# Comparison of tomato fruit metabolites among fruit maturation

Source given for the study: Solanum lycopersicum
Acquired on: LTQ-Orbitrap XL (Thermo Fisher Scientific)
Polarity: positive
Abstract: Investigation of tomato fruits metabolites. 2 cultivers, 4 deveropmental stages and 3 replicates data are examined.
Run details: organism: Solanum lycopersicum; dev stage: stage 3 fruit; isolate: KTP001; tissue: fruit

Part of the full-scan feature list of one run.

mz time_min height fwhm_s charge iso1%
577.920 42.49 4.0e4 17 - -
476.277 42.49 3.9e4 13 - -
327.103 42.53 5.3e4 13 - -
101.060 42.53 4.5e4 175 - -
578.120 42.53 3.6e4 13 - -
616.177 42.56 6.5e4 32 1 38
518.324 42.59 1.3e5 13 1 29
327.099 42.62 4.6e4 8 - -
578.051 42.62 3.5e4 36 - -
578.007 42.62 3.4e4 21 - -
199.281 42.65 5.7e4 28 - -
199.278 42.65 3.5e4 9 - -
235.184 42.68 6.7e4 82 - -
223.064 42.68 4.0e4 19 - -
199.281 42.75 6.3e4 9 - -
278.248 42.81 5.5e4 13 - -
327.094 42.84 4.8e4 30 - -
578.233 42.87 4.3e4 13 - -
578.162 42.87 3.6e4 8 - -
327.085 42.90 4.9e4 17 - -
327.107 42.97 4.6e4 13 - -
199.283 43.03 6.4e4 40 - -
578.365 43.19 4.6e4 10 - -
302.305 43.29 7.5e4 19 1 19
199.288 43.29 6.3e4 10 - -
578.422 43.29 4.3e4 15 - -
578.341 43.32 4.2e4 27 - -
278.248 43.32 3.6e4 19 - -
199.285 43.35 5.9e4 13 - -
199.180 43.38 6.8e4 38 - -
578.272 43.41 3.5e4 21 - -
199.287 43.44 7.2e4 13 - -
518.324 43.44 7.1e4 13 1 32
578.218 43.44 3.5e4 21 - -
235.187 43.48 5.0e4 19 - -
578.290 43.51 3.5e4 19 - -
578.233 43.54 3.9e4 17 - -
327.106 43.60 5.4e4 25 - -
578.193 43.60 4.1e4 8 - -
578.177 43.60 3.9e4 13 - -
578.034 43.66 5.2e4 9 - -
235.176 43.73 8.6e4 24 - -
235.184 43.73 7.2e4 59 - -
378.044 43.76 3.5e4 68 - -
199.290 43.79 6.2e4 11 - -
199.286 43.95 6.0e4 11 - -
578.012 43.95 4.1e4 21 - -
195.088 43.98 2.1e5 789 - -
110.060 43.98 6.2e4 23 - -
151.035 43.98 3.5e4 30 - -
130.526 44.01 4.6e4 38 - -
578.254 44.10 3.8e4 21 - -
235.174 44.17 3.7e4 8 - -
578.173 44.20 3.6e4 19 - -
478.293 44.29 2.3e5 15 1 28
327.109 44.29 5.0e4 17 - -
200.201 44.29 4.4e4 17 - -
578.267 44.29 4.2e4 8 - -
578.149 44.33 3.7e4 19 - -
327.102 44.36 5.9e4 17 - -
280.263 44.39 1.0e5 19 1 22
126.055 44.39 8.4e4 866 - -
235.176 44.48 7.8e4 34 - -
578.337 44.48 5.2e4 21 - -
199.288 44.52 6.7e4 23 - -
327.096 44.52 4.7e4 21 - -
578.261 44.58 3.4e4 10 - -
578.282 44.61 4.2e4 15 - -
199.289 44.64 7.2e4 19 - -
327.084 44.64 5.0e4 11 - -
235.188 44.71 4.6e4 19 - -
235.172 44.71 3.9e4 11 - -
327.089 44.74 5.3e4 13 - -
578.268 44.77 3.9e4 10 - -
336.202 44.77 3.6e4 64 - -
578.413 44.80 4.0e4 17 - -
578.203 44.83 4.1e4 27 - -
327.106 44.90 5.1e4 17 - -
497.311 44.90 3.9e4 15 - -
235.175 44.93 4.7e4 26 - -
199.291 44.96 5.8e4 30 - -
578.159 44.96 4.2e4 23 - -
158.003 44.99 2.4e5 32 - -
199.292 45.02 6.0e4 34 - -
130.526 45.09 4.1e4 47 - -
478.293 45.12 1.7e5 15 1 20
327.099 45.12 4.8e4 34 - -
578.188 45.18 4.0e4 21 - -
578.257 45.18 3.7e4 28 - -
327.113 45.27 4.7e4 10 - -
578.284 45.27 3.8e4 17 - -
235.175 45.34 4.6e4 49 - -
578.411 45.37 3.4e4 8 - -
327.109 45.40 5.1e4 13 - -
199.294 45.43 6.9e4 49 - -
327.099 45.56 5.9e4 28 - -
578.373 45.62 3.7e4 8 - -
199.297 45.69 5.3e4 25 - -
578.275 45.78 4.1e4 23 - -
327.109 45.84 6.1e4 15 - -
578.267 45.84 3.9e4 6 - -
280.263 45.87 2.7e5 23 1 17
263.237 45.91 3.4e4 23 - -
327.093 45.94 4.8e4 19 - -
152.071 45.94 3.5e4 48 - -
158.003 46.10 2.5e5 678 - -
578.284 46.10 3.8e4 17 - -
327.104 46.13 4.7e4 13 - -
578.345 46.13 4.2e4 15 - -
235.186 46.19 5.8e4 21 - -
235.175 46.22 6.5e4 21 - -
327.100 46.22 4.8e4 30 - -
578.375 46.22 4.5e4 26 - -
520.340 46.25 2.8e5 15 1 22
235.176 46.25 5.6e4 64 - -
327.107 46.35 4.8e4 19 - -
578.221 46.38 4.1e4 19 - -
199.294 46.41 7.1e4 11 - -
578.188 46.41 3.8e4 21 - -
578.355 46.47 3.6e4 19 - -
327.094 46.50 5.2e4 11 - -
327.115 46.54 4.1e4 21 - -
280.263 46.57 7.8e4 19 - -
297.242 46.57 4.4e4 40 - -
199.297 46.63 7.0e4 13 - -
327.102 46.66 5.8e4 13 - -
578.446 46.69 4.0e4 11 - -
235.184 46.73 8.4e4 19 - -
127.039 46.76 1.7e5 620 - -
199.298 46.88 7.3e4 25 - -
578.302 46.88 3.6e4 15 - -
578.365 46.92 3.5e4 25 - -
454.293 46.95 1.6e5 17 1 25
226.217 47.04 1.4e5 19 1 15
578.380 47.04 3.6e4 17 - -
125.986 47.11 7.8e4 1827 - -
578.456 47.14 4.0e4 11 - -
309.988 47.14 3.5e4 11 - -
327.092 47.17 4.2e4 21 - -
578.472 47.23 3.6e4 25 - -
235.170 47.26 3.7e4 19 - -
327.077 47.26 3.5e4 25 - -
199.299 47.29 7.1e4 23 - -
327.083 47.29 5.6e4 17 - -
578.344 47.39 3.7e4 23 - -
578.333 47.39 3.4e4 32 - -
199.301 47.42 7.3e4 13 - -
327.087 47.42 7.0e4 9 - -
578.142 47.45 4.6e4 15 - -
327.097 47.58 5.7e4 19 - -
578.318 47.58 4.7e4 11 - -
578.230 47.73 3.8e4 28 - -
317.288 47.77 1.4e5 23 1 10
578.259 47.77 3.9e4 8 - -
235.176 47.80 7.4e4 32 - -
578.019 47.86 3.8e4 21 - -
199.304 47.92 6.2e4 8 - -
283.154 47.92 4.0e4 38 - -
341.316 47.95 5.9e4 28 1 19
327.073 47.98 5.0e4 25 - -
226.217 48.05 4.0e4 17 - -
578.058 48.11 6.2e4 15 - -
578.307 48.21 5.1e4 11 - -
199.296 48.21 3.8e4 24 - -
235.174 48.27 3.5e4 11 - -
199.298 48.30 6.9e4 19 - -
327.083 48.33 5.7e4 21 - -
199.301 48.36 7.2e4 55 - -
332.331 48.42 3.8e4 19 - -
235.185 48.46 6.4e4 26 - -
578.255 48.46 4.5e4 22 - -
578.122 48.46 4.2e4 21 - -
378.044 48.46 3.8e4 47 - -
578.292 48.52 4.4e4 32 - -
327.098 48.55 6.2e4 15 - -
578.282 48.55 4.4e4 21 - -
201.008 48.58 4.5e4 23 - -
578.175 48.58 4.2e4 28 - -
578.143 48.58 3.5e4 24 - -
126.055 48.61 7.9e4 272 - -
578.214 48.61 5.4e4 21 - -
578.264 48.61 4.7e4 19 - -
327.105 48.64 4.7e4 15 - -
296.258 48.67 2.5e5 19 1 20
199.296 48.77 7.0e4 11 - -
578.202 48.80 4.1e4 23 - -
578.162 48.80 3.9e4 8 - -
435.251 48.80 3.9e4 21 - -
327.126 48.90 4.8e4 10 - -
212.092 48.93 5.5e4 752 - -
235.185 49.02 7.3e4 42 - -
235.175 49.02 5.9e4 25 - -
145.050 49.06 2.3e5 404 1 7
578.318 49.12 3.6e4 25 - -
199.296 49.15 7.5e4 23 - -
235.170 49.15 4.2e4 7 - -
235.176 49.18 5.4e4 30 - -
578.298 49.37 4.8e4 11 - -
578.313 49.40 3.7e4 21 - -
332.331 49.43 6.7e4 17 1 26
